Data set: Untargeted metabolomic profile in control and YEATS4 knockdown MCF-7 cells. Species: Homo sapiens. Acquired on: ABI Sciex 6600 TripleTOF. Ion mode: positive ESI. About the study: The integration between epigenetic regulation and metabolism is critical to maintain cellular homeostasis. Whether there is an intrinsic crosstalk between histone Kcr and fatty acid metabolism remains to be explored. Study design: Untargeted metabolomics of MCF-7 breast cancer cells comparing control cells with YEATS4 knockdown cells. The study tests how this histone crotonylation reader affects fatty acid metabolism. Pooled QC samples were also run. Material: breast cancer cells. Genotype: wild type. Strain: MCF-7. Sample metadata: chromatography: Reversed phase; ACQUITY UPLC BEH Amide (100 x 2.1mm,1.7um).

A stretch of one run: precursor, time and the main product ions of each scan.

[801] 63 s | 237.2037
Mass;RelativeIntensity
57.068;3.72
59.052;3.72
67.053;3.72
67.900;3.72
69.033;3.72
72.083;3.72
107.067;11.17
108.049;18.62
125.074;100.00
219.087;7.45

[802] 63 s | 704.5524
Mass;RelativeIntensity
184.080;100.00
704.549;64.99

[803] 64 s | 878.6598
Mass;RelativeIntensity
125.002;3.14
184.080;100.00
384.693;3.14
449.904;3.14
563.507;3.14
579.566;3.14
704.546;94.29
780.570;7.85
845.609;4.71
860.649;4.71

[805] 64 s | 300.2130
Mass;RelativeIntensity
45.034;54.64
56.050;31.96
57.070;18.14
69.072;25.98
83.086;18.76
89.062;100.00
133.087;20.41
252.275;40.41
264.283;20.00
282.288;74.02

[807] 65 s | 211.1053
Mass;RelativeIntensity
59.049;12.41
84.083;12.41
93.069;6.20
107.089;6.20
109.022;6.20
115.050;6.20
184.097;12.41
194.077;12.41
195.091;12.41
211.109;100.00

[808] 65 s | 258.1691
Mass;RelativeIntensity
41.910;20.00
61.090;20.00
69.072;39.99
70.068;100.00
84.082;60.01
91.053;39.99
105.075;39.99
117.076;39.99
144.082;100.00
211.109;60.01

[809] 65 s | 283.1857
Mass;RelativeIntensity
45.037;100.00
69.063;50.00
74.876;50.00
83.084;100.00
89.065;100.00
114.966;100.00
141.033;100.00
167.099;100.00
183.074;100.00
253.274;100.00

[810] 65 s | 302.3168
Mass;RelativeIntensity
57.070;60.02
69.037;40.00
70.066;40.00
88.075;100.00
95.091;40.00
102.096;60.02
106.089;60.02
150.062;40.00
171.097;100.00
284.311;100.00

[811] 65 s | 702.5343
Mass;RelativeIntensity
76.044;2.62
184.082;100.00
302.319;2.62
561.510;16.93
571.219;2.62
702.544;40.16

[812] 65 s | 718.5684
Mass;RelativeIntensity
86.098;2.74
184.080;100.00
577.541;4.25
718.566;75.20

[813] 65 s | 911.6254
Mass;RelativeIntensity
184.080;74.32
185.084;3.76
285.074;3.76
326.281;3.76
577.531;9.40
623.506;3.76
718.562;100.00
850.294;3.76

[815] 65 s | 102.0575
Mass;RelativeIntensity
41.040;14.38
42.036;22.74
43.019;100.00
56.049;3.25
57.036;3.25
58.069;3.25
60.047;43.53
74.061;3.25

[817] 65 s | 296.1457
Mass;RelativeIntensity
55.018;13.05
57.034;13.05
59.052;13.05
86.108;13.05
87.047;19.57
88.079;19.57
136.064;19.57
149.026;40.99
150.083;85.11
288.303;100.00

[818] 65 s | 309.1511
Mass;RelativeIntensity
59.050;23.24
89.042;15.50
107.060;15.50
117.042;54.59
122.078;15.50
123.088;23.24
124.089;15.50
149.086;15.50
175.097;23.24
193.111;100.00

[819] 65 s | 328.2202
Mass;RelativeIntensity
43.055;25.00
57.075;25.00
68.022;25.00
70.029;25.00
89.062;75.00
95.040;25.00
98.988;100.00
112.094;25.00
194.085;50.00
206.919;50.00

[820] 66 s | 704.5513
Mass;RelativeIntensity
184.080;100.00
704.557;58.15

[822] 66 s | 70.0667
Mass;RelativeIntensity
41.040;100.00
42.039;50.00
44.056;42.85
47.873;50.00
47.986;42.85
58.513;50.00
59.736;50.00
63.675;50.00
66.099;50.00
70.068;100.00

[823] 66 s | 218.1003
Mass;RelativeIntensity
42.058;4.81
43.044;4.81
59.000;9.61
70.069;9.61
87.026;9.61
106.088;9.61
111.046;9.61
118.066;14.42
145.077;100.00
157.077;9.61

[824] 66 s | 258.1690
Mass;RelativeIntensity
40.042;17.87
43.055;35.74
45.019;17.87
55.054;17.87
57.072;35.74
70.064;100.00
117.070;35.74
144.087;71.48
145.079;35.74
156.078;35.74

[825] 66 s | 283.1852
Mass;RelativeIntensity
45.039;50.00
89.062;100.00
95.088;50.00
114.969;50.00
117.052;50.00
133.087;50.00
139.114;50.00
160.080;50.00
195.105;50.00
212.082;50.00

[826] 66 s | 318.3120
Mass;RelativeIntensity
43.055;3.00
71.088;5.99
88.077;16.98
102.092;11.98
114.072;11.98
150.124;5.99
256.275;100.00
274.287;5.99
282.284;5.99
300.309;8.98

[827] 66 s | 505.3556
Mass;RelativeIntensity
60.921;20.00
70.068;39.99
81.895;20.00
103.847;20.00
119.957;20.00
130.090;100.00
147.070;20.00
173.115;20.00
256.275;79.98
318.316;60.01

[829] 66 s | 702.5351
Mass;RelativeIntensity
115.135;2.70
184.080;100.00
547.492;17.72
561.524;25.44
636.551;2.70
685.926;2.70
702.533;56.79

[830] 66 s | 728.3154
Mass;RelativeIntensity
184.080;100.00
587.521;2.89
702.559;2.89

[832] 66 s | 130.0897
Mass;RelativeIntensity
70.068;100.00
103.058;3.16

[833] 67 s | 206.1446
Mass;RelativeIntensity
43.021;3.81
56.034;3.81
58.068;11.43
58.919;3.81
59.049;3.81
70.066;100.00
74.026;11.43
76.080;7.62
130.069;7.62
170.125;7.62

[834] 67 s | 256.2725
Mass;RelativeIntensity
45.034;100.00
57.074;10.30
72.068;10.30
88.077;51.46
89.063;51.46
107.069;10.30
131.065;10.30
133.089;10.30
135.053;20.59
183.086;20.59

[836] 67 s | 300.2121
Mass;RelativeIntensity
88.078;7.49
89.061;2.89
106.089;3.71
256.273;17.98
274.285;100.00

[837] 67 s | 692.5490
Mass;RelativeIntensity
45.033;3.60
56.028;3.60
71.075;3.60
86.095;3.60
156.073;3.60
159.031;3.60
162.071;3.60
184.082;100.00
242.273;3.60
551.505;7.20

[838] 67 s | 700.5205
Mass;RelativeIntensity
177.119;15.11
180.195;15.11
184.082;100.00
313.321;30.22
349.891;30.22
393.651;30.22
534.577;30.22
559.494;30.22
692.564;75.54
700.512;60.45
